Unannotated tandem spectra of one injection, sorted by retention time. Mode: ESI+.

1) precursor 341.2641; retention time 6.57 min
126.026 9, 195.083 100, 234.058 71, 240.243 56, 265.100 47, 334.933 36

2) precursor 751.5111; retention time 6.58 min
132.988 11, 175.033 13, 211.957 12, 369.902 12, 383.979 11, 434.788 12, 466.815 11, 572.993 14, 651.548 12, 751.518 100

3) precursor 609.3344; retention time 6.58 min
109.105 38, 132.083 44, 135.000 33, 138.055 42, 250.144 38, 270.975 35, 306.165 34, 348.966 34, 376.805 37, 609.341 100

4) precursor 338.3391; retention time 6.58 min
151.139 49, 295.122 77, 322.127 41, 325.149 100

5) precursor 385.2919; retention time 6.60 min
95.094 30, 110.107 25, 119.090 24, 180.168 25, 217.021 32, 259.882 26, 316.100 22, 327.313 24, 357.077 29, 385.291 100

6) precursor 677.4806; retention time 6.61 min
143.084 19, 218.089 17, 227.897 17, 229.067 16, 332.907 17, 359.235 25, 368.820 16, 457.266 21, 635.493 23, 677.479 100

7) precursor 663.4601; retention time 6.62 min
123.085 8, 128.950 9, 237.024 8, 302.814 8, 382.331 8, 382.841 8, 509.815 7, 528.333 7, 566.636 8, 663.467 100

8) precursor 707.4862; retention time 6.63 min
217.085 33, 286.839 35, 309.199 35, 311.183 36, 327.828 29, 404.243 31, 404.367 28, 579.989 32, 704.520 29, 707.490 100

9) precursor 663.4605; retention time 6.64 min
112.896 12, 129.987 14, 247.103 14, 257.900 13, 376.234 21, 486.358 16, 546.163 14, 570.542 12, 647.252 14, 663.466 100

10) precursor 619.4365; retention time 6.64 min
178.019 5, 199.079 5, 274.974 6, 346.791 7, 383.040 5, 395.191 6, 436.887 7, 437.257 7, 617.672 5, 619.438 100

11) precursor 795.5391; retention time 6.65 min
158.965 17, 407.837 19, 424.786 20, 517.474 17, 535.773 20, 557.816 20, 629.346 18, 635.041 19, 767.442 20, 795.539 100

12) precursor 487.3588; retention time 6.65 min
315.192 21, 358.206 27, 374.233 30, 401.164 25, 407.186 31, 417.223 33, 437.174 27, 461.002 31, 485.342 29, 487.357 100

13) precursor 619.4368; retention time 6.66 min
121.025 7, 124.150 7, 156.956 7, 207.066 8, 231.174 7, 365.099 7, 380.737 7, 470.841 6, 617.425 7, 619.442 100

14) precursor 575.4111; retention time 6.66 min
102.925 7, 142.941 9, 173.080 6, 193.043 8, 203.768 8, 283.280 7, 337.667 8, 345.199 6, 385.103 6, 575.415 100

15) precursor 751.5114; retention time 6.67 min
206.897 17, 220.137 20, 279.913 19, 339.022 21, 399.233 20, 490.828 17, 525.843 17, 609.385 18, 709.391 32, 751.516 100

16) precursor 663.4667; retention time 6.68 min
226.951 34, 376.203 43, 386.194 33, 407.266 32, 415.879 33, 425.216 36, 494.398 33, 547.988 35, 551.338 33, 663.464 100

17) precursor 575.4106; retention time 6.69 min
231.277 7, 243.071 6, 262.878 7, 298.101 6, 309.031 7, 371.162 8, 479.274 8, 487.092 7, 558.267 6, 575.411 100

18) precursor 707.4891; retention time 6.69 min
158.960 13, 224.872 18, 247.056 13, 265.963 14, 306.023 15, 314.168 16, 354.888 13, 371.171 25, 650.213 14, 707.488 100

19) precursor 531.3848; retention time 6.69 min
140.147 10, 200.965 10, 202.903 12, 321.955 11, 342.254 11, 385.209 11, 501.976 12, 529.376 13, 529.384 10, 531.390 100

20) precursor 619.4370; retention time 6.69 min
175.953 21, 189.125 20, 264.203 22, 295.146 19, 309.329 19, 329.250 27, 372.245 19, 486.696 24, 550.241 26, 619.428 100

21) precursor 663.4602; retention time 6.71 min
185.895 8, 229.160 7, 325.896 6, 327.406 8, 361.237 8, 443.773 7, 446.284 8, 498.273 10, 588.306 7, 663.462 100

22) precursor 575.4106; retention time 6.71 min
138.039 24, 147.008 16, 150.985 26, 225.018 18, 297.054 23, 348.784 26, 401.136 15, 468.347 22, 526.034 18, 575.411 100

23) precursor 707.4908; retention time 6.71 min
128.957 37, 238.897 34, 269.094 25, 311.292 25, 329.177 25, 496.785 34, 522.744 32, 579.979 39, 628.033 36, 707.484 100

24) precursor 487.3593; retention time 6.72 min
129.987 11, 132.074 6, 171.079 12, 175.149 8, 231.008 7, 283.193 8, 316.815 8, 355.221 6, 401.152 7, 487.362 100

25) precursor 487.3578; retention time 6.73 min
123.114 9, 133.981 7, 160.068 8, 234.942 7, 261.119 10, 303.132 9, 365.121 8, 383.156 8, 387.403 7, 487.359 100

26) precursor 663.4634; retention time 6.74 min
128.061 14, 168.889 13, 252.014 15, 252.873 15, 301.053 13, 303.288 13, 329.123 14, 371.293 13, 552.324 15, 663.459 100

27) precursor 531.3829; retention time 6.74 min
104.997 20, 166.996 18, 231.071 15, 349.163 14, 388.889 15, 420.322 15, 474.240 16, 489.307 15, 509.872 16, 531.381 100

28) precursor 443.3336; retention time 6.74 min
121.104 19, 149.020 13, 251.143 10, 285.232 9, 323.149 11, 326.841 13, 431.230 9, 437.107 10, 440.972 11, 443.336 100

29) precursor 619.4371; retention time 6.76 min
110.147 7, 129.982 9, 154.097 9, 345.228 8, 353.887 8, 361.740 9, 459.384 7, 528.996 7, 613.598 8, 619.441 100

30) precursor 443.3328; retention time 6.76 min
147.082 9, 149.144 10, 156.949 9, 191.145 11, 260.120 8, 261.137 10, 273.151 10, 387.105 11, 410.671 10, 443.331 100

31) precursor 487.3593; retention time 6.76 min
132.078 19, 168.001 21, 203.109 16, 281.036 19, 337.158 20, 366.236 17, 419.195 20, 431.222 20, 453.490 20, 487.358 100

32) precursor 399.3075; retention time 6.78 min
174.092 16, 215.145 5, 227.912 6, 273.211 21, 283.262 32, 313.096 6, 324.363 17, 399.306 100

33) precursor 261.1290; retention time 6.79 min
139.883 90, 229.037 88, 247.125 100

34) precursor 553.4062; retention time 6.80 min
117.958 49, 184.887 59, 247.934 81, 288.036 40, 298.346 74, 342.851 45, 385.175 48, 550.631 100, 551.364 66, 551.608 45

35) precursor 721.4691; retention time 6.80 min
158.963 67, 222.892 78, 371.167 67, 385.163 64, 437.815 68, 515.190 68, 656.801 59, 675.370 61, 675.432 59, 721.465 100

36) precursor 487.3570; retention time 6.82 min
132.991 6, 158.960 6, 225.099 5, 256.100 5, 291.040 7, 313.050 6, 347.855 6, 421.728 5, 485.109 7, 487.361 100

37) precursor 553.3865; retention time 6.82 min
218.071 40, 247.936 42, 279.833 63, 305.212 46, 313.186 41, 314.192 49, 332.036 45, 346.846 45, 473.344 46, 550.630 100

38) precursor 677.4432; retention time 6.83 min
144.933 17, 151.969 23, 301.226 17, 314.178 19, 318.099 18, 362.824 20, 366.915 18, 391.980 24, 438.340 21, 677.441 100

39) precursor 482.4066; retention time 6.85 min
156.005 50, 183.035 48, 184.890 100, 189.089 46, 244.846 43, 258.930 55, 297.850 41, 356.081 41, 382.358 45, 466.970 43

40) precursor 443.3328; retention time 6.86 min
163.988 6, 171.139 8, 184.895 8, 230.116 6, 244.890 6, 288.990 6, 372.682 9, 376.724 6, 429.393 6, 443.334 100

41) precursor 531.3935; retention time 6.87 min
140.146 33, 162.906 31, 184.895 39, 283.259 27, 307.239 28, 382.845 25, 487.346 24, 514.309 21, 529.362 23, 531.390 100

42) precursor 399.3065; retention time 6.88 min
119.086 11, 128.954 12, 153.016 14, 243.829 13, 270.310 13, 283.259 18, 310.299 16, 366.099 13, 394.139 11, 399.309 100

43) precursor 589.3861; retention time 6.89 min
184.879 48, 189.106 41, 305.236 44, 306.820 48, 362.199 46, 386.181 42, 422.120 52, 450.275 41, 464.740 44, 589.392 100

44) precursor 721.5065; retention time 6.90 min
134.997 18, 178.074 17, 226.951 28, 243.028 16, 309.129 20, 372.160 15, 376.307 16, 541.150 18, 719.607 18, 721.501 100

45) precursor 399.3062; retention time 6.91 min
122.096 19, 161.138 17, 184.887 24, 273.889 16, 280.106 26, 283.256 37, 332.388 22, 333.267 20, 343.094 17, 399.310 100

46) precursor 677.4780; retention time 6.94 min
113.059 11, 184.884 8, 320.860 8, 339.241 8, 432.852 10, 451.902 7, 511.208 8, 538.122 7, 611.346 10, 677.480 100

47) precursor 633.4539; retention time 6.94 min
180.965 9, 278.885 10, 316.376 8, 331.021 8, 388.100 10, 417.296 9, 485.033 9, 581.931 8, 631.399 9, 633.457 100

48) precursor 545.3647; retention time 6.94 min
107.089 100, 158.975 74, 218.130 61, 342.795 40, 432.794 52, 434.373 68, 484.350 68, 485.472 48, 542.332 42, 543.398 95

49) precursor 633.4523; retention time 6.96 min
219.947 11, 226.957 11, 295.142 11, 346.786 10, 422.737 11, 438.226 11, 447.351 10, 463.925 22, 567.408 12, 633.451 100

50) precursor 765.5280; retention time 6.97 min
226.960 22, 349.166 22, 393.376 28, 479.203 36, 555.396 21, 619.424 21, 636.953 21, 678.896 31, 701.969 23, 765.524 100

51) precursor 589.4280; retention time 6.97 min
148.935 14, 155.000 11, 181.072 12, 251.108 10, 278.207 12, 369.894 10, 473.118 11, 480.280 13, 521.242 10, 589.425 100

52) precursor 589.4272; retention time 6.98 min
216.142 12, 247.015 12, 267.894 13, 281.327 16, 282.285 12, 449.726 13, 498.379 14, 520.352 12, 545.381 12, 589.426 100

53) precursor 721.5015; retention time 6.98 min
184.884 11, 226.957 22, 371.174 11, 394.894 12, 568.328 11, 605.304 14, 628.602 15, 690.249 12, 719.505 12, 721.506 100

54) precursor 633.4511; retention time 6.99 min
190.098 42, 226.955 38, 240.910 44, 265.910 41, 279.071 41, 292.267 42, 393.203 41, 578.025 40, 598.399 46, 633.447 100

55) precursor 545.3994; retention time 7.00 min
146.957 15, 170.983 16, 184.895 16, 243.121 16, 271.768 13, 280.910 13, 282.811 14, 463.190 13, 504.543 14, 545.401 100

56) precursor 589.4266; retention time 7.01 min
156.946 19, 158.992 19, 168.034 21, 173.074 20, 182.893 18, 244.112 19, 385.193 18, 516.776 17, 573.307 18, 589.427 100

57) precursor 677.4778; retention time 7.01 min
158.967 9, 190.035 11, 320.874 10, 346.379 10, 360.855 9, 524.100 10, 642.914 11, 673.897 10, 675.489 10, 677.481 100

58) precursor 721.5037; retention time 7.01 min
117.092 22, 241.117 31, 253.014 22, 366.156 30, 373.225 20, 427.210 21, 506.727 23, 512.266 22, 719.447 41, 721.505 100

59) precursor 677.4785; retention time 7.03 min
225.031 7, 236.929 8, 289.152 8, 406.861 8, 427.449 8, 453.169 9, 458.770 9, 674.931 8, 675.448 9, 677.481 100

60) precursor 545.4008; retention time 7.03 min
107.969 18, 114.854 15, 227.173 14, 235.107 14, 302.163 14, 463.193 20, 466.471 17, 538.894 23, 543.399 18, 545.400 100

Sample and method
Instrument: maXis
Run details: method: Bruker maXis qTOF, positive ESI, C18 reversed phase LC-MS/MS; material: natural product library compound MLS001142920; run type: standard
Study: NIH Natural Products Library
